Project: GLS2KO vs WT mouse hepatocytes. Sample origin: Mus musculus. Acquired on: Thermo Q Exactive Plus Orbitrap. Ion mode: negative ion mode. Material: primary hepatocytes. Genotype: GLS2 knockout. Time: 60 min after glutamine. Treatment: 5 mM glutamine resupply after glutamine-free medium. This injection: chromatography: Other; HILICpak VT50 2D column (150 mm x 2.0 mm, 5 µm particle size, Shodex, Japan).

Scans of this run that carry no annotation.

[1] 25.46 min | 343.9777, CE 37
[
71.0521 Th, 14
71.0561 Th, 20
98.9492 Th, 100
121.9828 Th, 5
]

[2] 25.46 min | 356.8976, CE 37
[
62.8726 Th, 3
68.3682 Th, 3
70.1105 Th, 3
72.3261 Th, 5
74.7725 Th, 3
102.4703 Th, 4
126.9053 Th, 100
152.6136 Th, 3
307.2796 Th, 4
]

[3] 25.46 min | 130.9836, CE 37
[
53.7940 Th, 100
116.7833 Th, 98
125.8751 Th, 94
]

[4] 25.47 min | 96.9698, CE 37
[
78.9593 Th, 100
96.9697 Th, 12
]

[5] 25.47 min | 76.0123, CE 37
[
59.9365 Th, 18
76.0123 Th, 100
]

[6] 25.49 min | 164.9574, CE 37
[
61.9170 Th, 7
78.9591 Th, 64
96.9698 Th, 100
117.0196 Th, 8
]

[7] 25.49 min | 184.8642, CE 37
[
55.6810 Th, 5
57.5558 Th, 5
59.6147 Th, 5
89.6391 Th, 5
126.9052 Th, 100
139.9147 Th, 4
184.8640 Th, 44
]

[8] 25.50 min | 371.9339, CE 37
[
126.9053 Th, 100
]

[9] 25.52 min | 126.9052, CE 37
[
126.9053 Th, 100
]

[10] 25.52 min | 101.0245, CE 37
[
84.9514 Th, 100
]

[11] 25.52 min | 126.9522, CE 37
[
126.9053 Th, 100
127.0515 Th, 1
]

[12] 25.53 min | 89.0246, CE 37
[
58.8076 Th, 56
72.4155 Th, 98
80.0994 Th, 51
85.7353 Th, 59
89.0249 Th, 100
]
